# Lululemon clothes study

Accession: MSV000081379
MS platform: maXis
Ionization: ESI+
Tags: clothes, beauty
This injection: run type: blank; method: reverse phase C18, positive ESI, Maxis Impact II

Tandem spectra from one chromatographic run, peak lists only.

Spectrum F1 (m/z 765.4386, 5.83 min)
163.155[17]
211.095[21]
217.119[19]
227.127[17]
262.189[17]
276.123[18]
351.205[24]
359.259[20]
428.216[18]
437.213[26]
479.231[21]
481.299[40]
499.348[19]
509.329[19]
577.330[21]
579.333[25]
684.963[20]
721.906[18]
762.455[20]
763.416[36]
763.453[32]
765.438[100]

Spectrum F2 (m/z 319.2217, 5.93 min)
125.043[11]
151.010[10]
175.151[16]
202.133[11]
215.022[11]
232.075[14]
233.059[15]
240.094[11]
260.111[3]
278.047[9]
293.211[8]
301.141[6]
301.213[10]
306.187[12]
319.225[100]

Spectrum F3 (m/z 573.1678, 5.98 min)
133.103[3]
171.100[3]
187.144[3]
203.148[3]
214.978[3]
217.141[3]
227.127[3]
227.173[3]
233.081[5]
237.125[3]
237.162[3]
281.133[3]
313.265[3]
315.158[3]
368.257[3]
381.099[7]
383.094[3]
399.283[3]
407.196[4]
507.256[3]
571.342[3]
573.172[100]

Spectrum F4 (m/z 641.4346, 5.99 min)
95.086[57]
109.101[50]
137.132[99]
138.166[36]
159.113[55]
175.148[47]
183.077[48]
183.109[35]
189.126[35]
213.124[66]
225.128[77]
287.118[36]
307.208[63]
435.321[83]
439.300[38]
494.257[39]
496.302[39]
527.293[44]
623.427[95]
624.429[100]
627.387[54]
641.443[92]

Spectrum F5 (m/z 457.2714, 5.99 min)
123.095[68]
144.080[74]
150.096[79]
161.160[79]
169.162[100]
172.073[95]
172.983[84]
180.149[68]
226.128[100]
249.041[71]
249.158[79]
249.192[84]
269.149[82]
271.090[71]
297.114[89]
317.219[76]
322.265[68]
355.292[71]
402.208[97]
412.356[95]
431.668[71]
455.348[87]

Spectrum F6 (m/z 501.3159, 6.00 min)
143.075[21]
167.117[20]
171.095[24]
196.119[20]
213.166[18]
245.136[24]
247.162[21]
260.050[18]
273.127[21]
298.207[18]
313.217[100]
314.216[23]
315.223[19]
359.225[23]
364.723[21]
369.232[19]
398.220[21]
429.221[18]
467.330[20]
485.309[20]
489.218[21]
499.290[26]

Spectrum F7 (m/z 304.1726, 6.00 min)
113.060[100]
113.122[12]
114.065[10]
125.099[11]
137.129[12]
149.059[11]
169.027[10]
191.181[11]
203.185[10]
212.210[11]
221.163[14]
221.186[22]
233.134[11]
239.201[22]
240.208[14]
255.131[10]
267.222[12]
281.156[11]
285.009[12]
286.244[14]
287.020[12]
287.150[11]

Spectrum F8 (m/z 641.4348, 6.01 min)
93.071[36]
127.118[34]
137.133[100]
155.144[49]
158.128[39]
173.096[49]
191.104[39]
194.111[36]
195.064[38]
224.104[50]
227.131[32]
419.247[32]
433.321[32]
453.363[36]
580.388[33]
605.424[48]
606.423[36]
623.431[90]
624.436[59]
625.435[56]
639.366[37]
639.431[39]

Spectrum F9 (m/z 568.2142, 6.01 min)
105.032[35]
107.084[14]
149.058[100]
150.059[15]
189.108[14]
193.085[30]
245.153[16]
267.241[13]
271.136[15]
323.274[18]
341.099[36]
342.105[27]
365.216[15]
379.195[15]
397.227[13]
407.252[13]
415.224[14]
454.360[14]
547.364[13]
552.398[14]
565.298[31]
565.520[13]

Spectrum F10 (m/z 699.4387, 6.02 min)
107.096[21]
125.099[23]
133.087[19]
173.133[19]
179.073[15]
194.119[14]
195.103[14]
213.115[16]
228.132[23]
235.133[16]
257.145[16]
294.214[15]
346.262[14]
371.210[17]
467.305[14]
499.340[15]
544.256[22]
653.412[15]
665.383[14]
681.425[21]
697.417[69]
699.440[100]

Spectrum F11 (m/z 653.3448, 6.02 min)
89.058[20]
143.085[20]
195.122[20]
211.173[23]
239.095[20]
241.150[21]
261.107[21]
273.141[20]
280.169[21]
283.178[22]
337.105[29]
351.194[20]
408.286[21]
421.264[23]
442.234[21]
449.308[39]
466.258[31]
569.263[21]
637.427[23]
651.376[50]
651.446[23]
653.350[100]

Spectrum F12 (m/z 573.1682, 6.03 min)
117.094[4]
155.110[6]
189.160[4]
191.105[4]
193.127[4]
227.128[7]
227.191[4]
228.132[4]
235.170[5]
237.138[4]
281.073[4]
346.218[5]
365.135[16]
366.132[4]
369.271[4]
389.136[4]
393.240[4]
400.249[4]
451.127[4]
452.130[5]
551.378[4]
573.172[100]
